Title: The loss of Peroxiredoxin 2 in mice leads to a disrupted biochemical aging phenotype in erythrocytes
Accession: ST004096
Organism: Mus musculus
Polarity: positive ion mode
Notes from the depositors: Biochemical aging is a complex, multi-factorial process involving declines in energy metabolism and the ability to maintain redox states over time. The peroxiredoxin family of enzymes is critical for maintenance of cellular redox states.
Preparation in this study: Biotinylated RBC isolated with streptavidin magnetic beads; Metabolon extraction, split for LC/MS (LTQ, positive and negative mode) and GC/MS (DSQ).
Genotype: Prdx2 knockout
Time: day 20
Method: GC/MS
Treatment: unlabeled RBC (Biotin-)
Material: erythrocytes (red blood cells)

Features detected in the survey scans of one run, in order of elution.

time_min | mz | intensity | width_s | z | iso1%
14.89 | 253.1 | 9.3e4 | 1 | - | -
14.89 | 190.3 | 7.1e4 | 2 | - | -
14.89 | 415.3 | 7.3e4 | 2 | - | -
14.89 | 313.3 | 6.2e4 | 2 | - | -
14.90 | 134.1 | 6.7e4 | 2 | - | -
14.90 | 280.4 | 1.4e5 | 2 | - | -
14.90 | 97.0 | 9.8e4 | 4 | - | -
14.90 | 135.4 | 8.6e4 | 3 | - | -
14.90 | 324.4 | 8.5e4 | 2 | - | -
14.90 | 323.2 | 7.1e4 | 1 | - | -
14.91 | 299.2 | 1.1e5 | 4 | - | -
14.92 | 355.0 | 1.8e5 | 8 | - | -
14.92 | 190.3 | 1.1e5 | 2 | - | -
14.92 | 196.9 | 8.0e4 | 2 | - | -
14.92 | 264.8 | 7.4e4 | 1 | - | -
14.93 | 118.9 | 8.1e4 | 2 | - | -
14.93 | 269.0 | 6.7e4 | 2 | - | -
14.93 | 342.3 | 1.8e5 | 2 | - | -
14.93 | 249.1 | 1.0e5 | 2 | - | -
14.93 | 280.0 | 1.0e5 | 2 | - | -
14.93 | 356.1 | 8.6e4 | 2 | - | -
14.94 | 95.9 | 1.9e5 | 3 | - | -
14.94 | 194.2 | 1.0e5 | 3 | - | -
14.94 | 357.2 | 7.5e4 | 1 | 1 | 27
14.95 | 295.0 | 6.5e4 | 3 | - | -
14.95 | 204.1 | 8.4e4 | 1 | - | -
14.95 | 328.3 | 1.0e5 | 2 | - | -
14.95 | 340.3 | 6.6e4 | 3 | - | -
14.96 | 355.2 | 1.6e5 | 4 | - | -
14.97 | 97.0 | 7.7e4 | 2 | - | -
14.97 | 282.9 | 1.7e5 | 4 | - | -
14.97 | 415.0 | 1.1e5 | 1 | - | -
14.97 | 195.1 | 9.0e4 | 2 | - | -
14.98 | 266.1 | 1.0e5 | 2 | - | -
14.98 | 196.7 | 6.7e4 | 4 | - | -
14.98 | 92.7 | 6.5e4 | 4 | - | -
14.98 | 203.2 | 6.3e4 | 2 | - | -
14.98 | 72.2 | 2.0e5 | 3 | - | -
14.99 | 428.7 | 1.2e5 | 3 | - | -
14.99 | 356.1 | 6.9e4 | 4 | - | -
14.99 | 134.1 | 8.6e4 | 2 | - | -
14.99 | 146.0 | 7.6e4 | 3 | - | -
15.00 | 415.2 | 1.0e5 | 4 | - | -
15.00 | 178.0 | 6.8e4 | 3 | - | -
15.00 | 222.1 | 6.3e4 | 2 | - | -
15.01 | 149.2 | 1.0e5 | 2 | - | -
15.01 | 129.2 | 1.0e5 | 3 | - | -
15.01 | 77.1 | 8.0e4 | 8 | - | -
15.02 | 210.2 | 8.8e4 | 2 | - | -
15.02 | 431.2 | 8.3e4 | 2 | - | -
15.02 | 96.7 | 7.3e4 | 3 | - | -
15.02 | 342.8 | 7.0e4 | 2 | - | -
15.02 | 104.9 | 6.5e4 | 4 | - | -
15.02 | 190.2 | 6.8e4 | 2 | - | -
15.02 | 205.0 | 1.3e5 | 4 | - | -
15.02 | 430.2 | 8.0e4 | 7 | - | -
15.03 | 251.1 | 9.9e4 | 4 | - | -
15.03 | 299.2 | 9.8e4 | 4 | - | -
15.04 | 177.1 | 1.1e5 | 1 | - | -
15.04 | 503.1 | 6.3e4 | 3 | 1 | 20
15.04 | 95.1 | 6.6e4 | 1 | - | -
15.04 | 252.8 | 6.4e4 | 2 | - | -
15.05 | 326.5 | 8.8e4 | 2 | - | -
15.05 | 343.1 | 1.5e5 | 5 | - | -
15.05 | 135.1 | 1.1e5 | 3 | - | -
15.05 | 204.3 | 8.2e4 | 6 | - | -
15.05 | 340.4 | 1.2e5 | 2 | - | -
15.05 | 223.2 | 6.7e4 | 5 | - | -
15.06 | 131.1 | 7.3e4 | 5 | - | -
15.06 | 205.4 | 1.8e5 | 4 | - | -
15.06 | 280.3 | 1.1e5 | 2 | - | -
15.06 | 117.0 | 9.0e4 | 1 | - | -
15.07 | 324.6 | 9.9e4 | 2 | - | -
15.07 | 339.5 | 6.7e4 | 1 | - | -
15.07 | 77.1 | 6.4e4 | 4 | - | -
15.07 | 132.2 | 6.3e4 | 2 | - | -
15.07 | 146.5 | 1.7e5 | 3 | - | -
15.07 | 430.1 | 8.5e4 | 4 | - | -
15.07 | 149.3 | 8.1e4 | 2 | - | -
15.08 | 194.1 | 8.1e4 | 4 | - | -
15.08 | 415.4 | 7.3e4 | 3 | - | -
15.08 | 399.1 | 7.0e4 | 1 | - | -
15.09 | 401.3 | 7.4e4 | 3 | 1 | 25
15.09 | 415.0 | 1.1e5 | 2 | - | -
15.09 | 195.2 | 7.6e4 | 6 | - | -
15.10 | 266.2 | 9.1e4 | 5 | - | -
15.10 | 339.6 | 7.6e4 | 1 | - | -
15.10 | 117.2 | 7.6e4 | 2 | - | -
15.10 | 190.2 | 6.8e4 | 1 | - | -
15.10 | 70.9 | 6.6e4 | 2 | - | -
15.11 | 72.2 | 1.7e5 | 1 | - | -
15.11 | 91.1 | 9.7e4 | 2 | - | -
15.11 | 59.2 | 8.7e4 | 2 | - | -
15.11 | 176.7 | 7.0e4 | 2 | - | -
15.12 | 146.6 | 1.8e5 | 2 | - | -
15.12 | 280.0 | 1.6e5 | 1 | - | -
15.12 | 205.1 | 1.5e5 | 3 | - | -
15.12 | 324.4 | 9.8e4 | 2 | - | -
15.12 | 220.7 | 9.9e4 | 1 | - | -
15.12 | 415.5 | 6.9e4 | 1 | - | -
15.12 | 252.2 | 6.7e4 | 1 | - | -
15.12 | 132.6 | 1.5e5 | 1 | - | -
15.12 | 313.3 | 7.2e4 | 1 | - | -
15.13 | 267.1 | 2.1e5 | 26 | - | -
15.13 | 269.0 | 7.2e4 | 2 | - | -
15.13 | 77.0 | 7.0e4 | 1 | - | -
15.13 | 203.2 | 6.5e4 | 2 | - | -
15.13 | 95.6 | 1.4e5 | 2 | - | -
15.13 | 119.1 | 1.1e5 | 3 | - | -
15.13 | 250.7 | 8.9e4 | 2 | - | -
15.14 | 72.3 | 1.7e5 | 1 | - | -
15.14 | 339.8 | 7.9e4 | 3 | - | -
15.15 | 133.1 | 2.5e5 | 3 | - | -
15.15 | 145.2 | 7.8e4 | 4 | - | -
15.15 | 204.4 | 7.8e4 | 8 | - | -
15.15 | 248.5 | 8.5e4 | 2 | - | -
15.15 | 326.1 | 8.4e4 | 2 | - | -
15.16 | 131.6 | 6.3e4 | 1 | - | -
15.16 | 253.1 | 6.2e4 | 3 | - | -
15.16 | 323.4 | 7.0e4 | 2 | - | -
15.17 | 146.2 | 1.1e5 | 2 | - | -
15.17 | 91.1 | 7.0e4 | 3 | - | -
15.17 | 354.9 | 1.2e5 | 3 | - | -
15.17 | 118.6 | 6.8e4 | 2 | - | -
15.17 | 357.2 | 6.8e4 | 1 | - | -
15.18 | 251.1 | 8.2e4 | 7 | - | -
15.19 | 431.2 | 6.9e4 | 3 | - | -
15.19 | 55.1 | 9.1e4 | 4 | - | -
15.19 | 356.1 | 6.8e4 | 2 | - | -
15.20 | 194.1 | 7.0e4 | 3 | - | -
15.20 | 415.1 | 1.1e5 | 9 | - | -
15.20 | 248.7 | 7.7e4 | 2 | - | -
15.20 | 67.1 | 6.3e4 | 2 | - | -
15.21 | 503.0 | 8.0e4 | 1 | - | -
15.21 | 326.0 | 1.2e5 | 3 | - | -
15.21 | 117.1 | 8.8e4 | 4 | - | -
15.21 | 266.1 | 8.7e4 | 3 | - | -
15.22 | 324.6 | 7.9e4 | 1 | - | -
15.22 | 203.0 | 7.8e4 | 2 | - | -
15.22 | 279.5 | 7.6e4 | 3 | - | -
15.22 | 132.3 | 7.2e4 | 3 | - | -
15.23 | 430.1 | 9.5e4 | 3 | - | -
15.23 | 253.0 | 8.2e4 | 3 | - | -
15.23 | 162.7 | 6.6e4 | 3 | - | -
15.23 | 399.2 | 6.9e4 | 1 | - | -
15.24 | 269.1 | 8.2e4 | 2 | - | -
15.24 | 163.1 | 1.1e5 | 4 | - | -
15.24 | 188.9 | 7.5e4 | 1 | - | -
15.24 | 69.0 | 7.6e4 | 1 | - | -
15.24 | 210.2 | 7.5e4 | 3 | - | -
15.25 | 340.3 | 1.6e5 | 5 | - | -
15.25 | 145.1 | 7.3e4 | 3 | - | -
15.25 | 313.0 | 6.4e4 | 3 | - | -
15.25 | 118.5 | 8.9e4 | 2 | - | -
15.25 | 250.3 | 7.3e4 | 2 | - | -
15.25 | 248.7 | 6.6e4 | 2 | - | -
15.25 | 78.0 | 6.5e4 | 2 | - | -
15.26 | 148.2 | 1.3e5 | 2 | - | -
15.26 | 284.2 | 8.1e4 | 2 | - | -
15.26 | 489.3 | 7.9e4 | 2 | - | -
15.26 | 161.1 | 7.5e4 | 3 | - | -
15.26 | 195.2 | 6.9e4 | 3 | - | -
15.26 | 91.0 | 6.2e4 | 2 | - | -
15.27 | 72.1 | 1.5e5 | 4 | - | -
15.27 | 326.9 | 1.3e5 | 3 | - | -
15.27 | 280.3 | 1.3e5 | 3 | - | -
15.27 | 356.1 | 8.7e4 | 7 | - | -
15.27 | 430.9 | 6.9e4 | 5 | - | -
15.27 | 129.0 | 6.6e4 | 3 | - | -
15.27 | 249.1 | 8.9e4 | 3 | - | -
15.28 | 95.5 | 9.3e4 | 2 | - | -
15.28 | 295.2 | 7.0e4 | 2 | - | -
15.28 | 205.5 | 1.4e5 | 3 | - | -
15.28 | 59.1 | 1.1e5 | 7 | - | -
15.28 | 204.8 | 9.3e4 | 1 | - | -
15.29 | 115.0 | 7.2e4 | 5 | - | -
15.29 | 339.9 | 9.1e4 | 3 | - | -
15.29 | 269.1 | 8.1e4 | 1 | - | -
15.30 | 197.2 | 7.1e4 | 2 | - | -
15.30 | 385.0 | 6.5e4 | 1 | - | -
15.30 | 194.1 | 8.2e4 | 5 | - | -
15.31 | 131.1 | 1.0e5 | 2 | - | -
15.31 | 328.0 | 8.7e4 | 3 | - | -
15.32 | 223.2 | 7.8e4 | 1 | - | -
15.32 | 177.0 | 1.4e5 | 2 | - | -
15.33 | 146.1 | 1.2e5 | 3 | - | -
15.33 | 96.9 | 9.6e4 | 2 | - | -
15.33 | 195.1 | 9.5e4 | 1 | - | -
15.33 | 266.2 | 9.1e4 | 3 | - | -
15.33 | 354.6 | 6.3e4 | 3 | - | -
15.34 | 149.2 | 9.9e4 | 2 | - | -
15.34 | 204.6 | 7.3e4 | 4 | - | -
15.34 | 280.3 | 1.2e5 | 4 | - | -
15.34 | 189.1 | 6.9e4 | 2 | - | -
15.35 | 78.2 | 6.3e4 | 1 | - | -
15.35 | 328.9 | 6.4e4 | 3 | - | -
15.36 | 414.8 | 8.1e4 | 3 | - | -
15.36 | 343.2 | 1.1e5 | 2 | - | -
15.36 | 135.4 | 6.7e4 | 1 | - | -
15.37 | 430.1 | 9.3e4 | 2 | - | -
15.37 | 118.8 | 9.2e4 | 1 | - | -
15.38 | 149.1 | 8.4e4 | 2 | - | -
15.38 | 129.1 | 6.7e4 | 2 | - | -
15.38 | 132.2 | 6.6e4 | 1 | - | -
15.38 | 146.5 | 1.8e5 | 3 | - | -
15.38 | 295.1 | 7.5e4 | 2 | - | -
15.39 | 72.1 | 1.2e5 | 3 | - | -
15.39 | 179.0 | 7.0e4 | 4 | - | -
15.39 | 121.1 | 7.9e4 | 3 | - | -
15.39 | 195.1 | 9.6e4 | 2 | - | -
15.39 | 119.1 | 8.8e4 | 12 | - | -
15.39 | 415.1 | 8.5e4 | 3 | - | -
15.39 | 117.1 | 7.7e4 | 3 | - | -
15.39 | 67.0 | 6.9e4 | 1 | - | -
15.39 | 357.1 | 6.4e4 | 2 | - | -
15.41 | 205.3 | 1.3e5 | 6 | - | -
15.41 | 194.3 | 6.8e4 | 1 | - | -
15.42 | 72.1 | 1.2e5 | 1 | - | -
15.42 | 115.2 | 8.2e4 | 2 | - | -
15.43 | 267.1 | 2.5e5 | 12 | 1 | 30
15.43 | 134.2 | 7.2e4 | 2 | - | -
15.43 | 416.1 | 6.6e4 | 1 | - | -
15.43 | 194.1 | 7.2e4 | 2 | - | -
15.44 | 355.1 | 1.9e5 | 13 | - | -
15.44 | 325.1 | 1.8e5 | 2 | - | -
15.44 | 163.1 | 8.0e4 | 3 | - | -
15.44 | 431.1 | 7.4e4 | 1 | - | -
15.44 | 178.6 | 6.6e4 | 2 | - | -
15.44 | 204.4 | 8.2e4 | 5 | - | -
15.44 | 162.7 | 6.2e4 | 2 | - | -
15.44 | 131.1 | 7.9e4 | 4 | - | -
15.45 | 400.9 | 1.1e5 | 1 | - | -
15.45 | 356.2 | 8.3e4 | 4 | - | -
15.45 | 96.9 | 6.5e4 | 2 | - | -
15.46 | 326.1 | 1.5e5 | 2 | - | -
15.46 | 149.1 | 8.3e4 | 4 | - | -
15.46 | 266.4 | 8.0e4 | 2 | - | -
15.46 | 429.4 | 1.7e5 | 2 | - | -
15.46 | 145.1 | 7.9e4 | 2 | - | -
15.47 | 131.5 | 9.4e4 | 4 | - | -
15.47 | 297.1 | 8.4e4 | 1 | - | -
15.47 | 197.2 | 7.6e4 | 4 | - | -
15.49 | 489.4 | 6.3e4 | 2 | - | -
15.49 | 145.9 | 6.5e4 | 2 | - | -
15.49 | 210.1 | 8.7e4 | 2 | - | -
15.49 | 134.3 | 7.0e4 | 1 | - | -
15.49 | 190.2 | 6.5e4 | 2 | - | -
15.50 | 205.5 | 1.6e5 | 7 | - | -
15.50 | 189.3 | 6.2e4 | 1 | - | -
15.51 | 415.0 | 9.3e4 | 1 | - | -
15.51 | 255.2 | 6.6e4 | 2 | - | -
15.51 | 77.1 | 7.0e4 | 3 | - | -
15.51 | 266.1 | 6.9e4 | 2 | - | -
15.51 | 96.7 | 9.0e4 | 2 | - | -
15.51 | 357.2 | 7.3e4 | 2 | - | -
15.52 | 206.1 | 2.6e5 | 7 | - | -
15.52 | 72.0 | 7.3e4 | 2 | - | -
15.52 | 295.2 | 6.4e4 | 2 | - | -
15.52 | 387.1 | 6.2e4 | 1 | - | -
15.53 | 197.2 | 8.6e4 | 2 | - | -
15.53 | 340.2 | 8.2e4 | 1 | - | -
15.53 | 328.1 | 6.7e4 | 6 | - | -
15.53 | 118.7 | 6.5e4 | 2 | - | -
15.53 | 146.4 | 1.1e5 | 6 | - | -
15.53 | 356.1 | 8.5e4 | 2 | - | -
15.54 | 75.2 | 1.4e5 | 1 | - | -
15.54 | 343.1 | 1.2e5 | 7 | - | -
15.54 | 177.0 | 1.1e5 | 7 | - | -
15.54 | 55.1 | 7.8e4 | 2 | - | -
15.54 | 249.1 | 9.3e4 | 4 | - | -
15.55 | 78.2 | 8.4e4 | 2 | - | -
15.55 | 204.7 | 8.3e4 | 3 | - | -
15.55 | 327.9 | 7.1e4 | 3 | - | -
15.56 | 339.9 | 7.3e4 | 1 | - | -
15.56 | 132.9 | 2.0e5 | 2 | - | -
15.56 | 192.1 | 1.3e5 | 7 | - | -
15.56 | 265.1 | 1.5e5 | 10 | - | -
15.56 | 204.1 | 7.6e4 | 9 | - | -
15.56 | 69.1 | 6.7e4 | 4 | - | -
15.57 | 280.5 | 2.1e5 | 4 | - | -
15.57 | 429.2 | 1.4e5 | 2 | - | -
15.57 | 430.2 | 1.0e5 | 4 | - | -
15.57 | 269.2 | 8.0e4 | 2 | 1 | 31
15.57 | 197.2 | 8.7e4 | 4 | - | -
15.58 | 190.5 | 1.1e5 | 1 | - | -
15.58 | 431.2 | 7.0e4 | 2 | - | -
15.58 | 279.7 | 6.8e4 | 5 | - | -
15.59 | 251.1 | 8.6e4 | 2 | - | -
15.59 | 269.0 | 8.4e4 | 2 | - | -
15.59 | 117.1 | 8.0e4 | 5 | - | -
15.59 | 96.9 | 7.0e4 | 3 | - | -
15.60 | 132.2 | 7.5e4 | 5 | - | -
15.60 | 311.2 | 6.7e4 | 1 | - | -
15.60 | 206.5 | 3.1e5 | 2 | - | -
15.60 | 295.2 | 6.3e4 | 4 | - | -
15.61 | 355.1 | 2.2e5 | 1 | - | -
15.61 | 268.1 | 7.1e4 | 2 | - | -
15.62 | 340.6 | 1.5e5 | 2 | - | -
15.62 | 195.1 | 7.5e4 | 3 | - | -
15.63 | 431.2 | 6.8e4 | 2 | - | -
15.63 | 280.0 | 1.3e5 | 4 | - | -
15.63 | 194.1 | 7.5e4 | 5 | - | -
15.63 | 311.3 | 6.4e4 | 1 | - | -
15.64 | 280.5 | 2.4e5 | 2 | - | -
15.64 | 149.1 | 1.0e5 | 5 | - | -
15.64 | 219.2 | 8.2e4 | 1 | - | -
15.65 | 179.1 | 7.5e4 | 3 | - | -
15.65 | 284.2 | 6.7e4 | 1 | - | -
15.65 | 356.3 | 6.7e4 | 1 | - | -
15.65 | 325.1 | 2.0e5 | 5 | - | -
15.65 | 96.6 | 8.0e4 | 1 | - | -
15.66 | 205.1 | 1.7e5 | 9 | - | -
15.66 | 279.9 | 8.0e4 | 2 | - | -
15.66 | 115.1 | 8.0e4 | 5 | - | -
15.67 | 190.7 | 1.7e5 | 4 | - | -
15.67 | 132.5 | 1.1e5 | 2 | - | -
15.67 | 77.0 | 7.2e4 | 5 | - | -
15.67 | 163.1 | 6.6e4 | 3 | - | -
15.68 | 219.0 | 7.9e4 | 3 | - | -
15.68 | 342.1 | 1.9e5 | 19 | - | -
15.68 | 428.9 | 9.4e4 | 1 | - | -
15.68 | 328.0 | 6.4e4 | 4 | - | -
15.69 | 251.2 | 9.7e4 | 4 | - | -
15.69 | 119.1 | 9.3e4 | 1 | - | -
15.69 | 326.1 | 8.8e4 | 8 | - | -
15.70 | 354.7 | 1.0e5 | 3 | - | -
15.70 | 399.2 | 7.6e4 | 2 | - | -
15.70 | 195.1 | 6.4e4 | 2 | - | -
15.70 | 327.0 | 2.0e5 | 10 | - | -
15.70 | 197.2 | 7.7e4 | 4 | - | -
15.70 | 295.2 | 7.2e4 | 2 | - | -
15.71 | 280.3 | 2.1e5 | 2 | - | -
15.71 | 205.5 | 1.6e5 | 5 | - | -
15.71 | 204.5 | 7.7e4 | 3 | - | -
15.71 | 145.1 | 9.1e4 | 4 | - | -
15.71 | 356.2 | 8.8e4 | 2 | - | -
15.71 | 95.5 | 7.4e4 | 2 | - | -
15.71 | 401.1 | 7.4e4 | 2 | - | -
15.71 | 131.2 | 7.0e4 | 2 | - | -
15.71 | 284.2 | 6.3e4 | 4 | - | -
15.71 | 323.5 | 8.3e4 | 2 | - | -
15.72 | 190.3 | 8.6e4 | 2 | - | -
15.73 | 339.2 | 6.4e4 | 2 | - | -
15.73 | 135.1 | 1.3e5 | 5 | - | -
15.73 | 71.6 | 1.0e5 | 2 | - | -
15.73 | 132.3 | 6.5e4 | 1 | - | -
15.74 | 266.3 | 9.1e4 | 5 | - | -
15.74 | 118.8 | 6.4e4 | 2 | - | -
15.75 | 146.6 | 2.2e5 | 3 | - | -
15.75 | 268.2 | 8.2e4 | 2 | - | -
15.75 | 117.1 | 7.6e4 | 2 | - | -
15.75 | 206.1 | 2.7e5 | 8 | - | -
15.76 | 221.2 | 2.2e5 | 1 | - | -
15.76 | 326.5 | 7.6e4 | 3 | - | -
15.77 | 72.3 | 2.4e5 | 3 | - | -
15.77 | 163.0 | 9.3e4 | 1 | - | -
15.77 | 131.0 | 9.5e4 | 2 | - | -
15.77 | 279.6 | 7.8e4 | 2 | - | -
15.78 | 343.0 | 2.0e5 | 3 | - | -
15.78 | 205.5 | 1.5e5 | 2 | - | -
15.78 | 283.1 | 2.0e5 | 9 | - | -
15.78 | 339.7 | 6.4e4 | 2 | - | -
15.79 | 415.1 | 9.2e4 | 4 | - | -
15.79 | 125.0 | 6.4e4 | 1 | - | -
15.79 | 429.1 | 1.8e5 | 3 | - | -
15.79 | 324.3 | 8.1e4 | 1 | - | -
15.80 | 326.1 | 9.5e4 | 2 | - | -
15.80 | 118.8 | 7.7e4 | 2 | - | -
15.80 | 133.2 | 1.5e5 | 2 | - | -
15.81 | 340.1 | 8.2e4 | 4 | - | -
15.81 | 179.2 | 7.3e4 | 2 | - | -
15.81 | 146.1 | 1.1e5 | 2 | - | -
15.81 | 220.5 | 9.6e4 | 7 | - | -
15.81 | 204.1 | 8.8e4 | 2 | - | -
15.81 | 328.0 | 6.2e4 | 5 | - | -
15.82 | 149.1 | 1.2e5 | 5 | - | -
15.82 | 178.1 | 6.3e4 | 3 | - | -
15.82 | 266.1 | 8.3e4 | 2 | - | -
15.83 | 268.0 | 8.6e4 | 1 | - | -
15.83 | 197.1 | 7.9e4 | 7 | - | -
15.83 | 343.2 | 8.2e4 | 2 | - | -
15.85 | 357.2 | 7.1e4 | 1 | 1 | 20
15.85 | 96.7 | 6.2e4 | 2 | - | -
15.85 | 96.9 | 7.0e4 | 4 | - | -
15.85 | 431.1 | 7.6e4 | 6 | - | -
15.87 | 415.1 | 1.2e5 | 4 | - | -
15.87 | 280.4 | 1.1e5 | 4 | - | -
15.87 | 251.1 | 7.9e4 | 4 | - | -
15.87 | 145.3 | 6.9e4 | 1 | - | -
15.87 | 190.0 | 6.5e4 | 1 | - | -
15.88 | 69.2 | 6.3e4 | 1 | - | -
15.89 | 205.8 | 1.6e5 | 2 | - | -
15.89 | 176.2 | 8.7e4 | 2 | - | -
15.90 | 190.6 | 1.4e5 | 3 | - | -
15.90 | 194.2 | 8.7e4 | 3 | - | -
15.90 | 416.4 | 6.3e4 | 2 | - | -
15.90 | 429.0 | 2.1e5 | 1 | - | -
15.90 | 132.5 | 1.1e5 | 2 | - | -
15.90 | 131.1 | 1.0e5 | 4 | - | -
15.90 | 284.2 | 7.4e4 | 3 | - | -
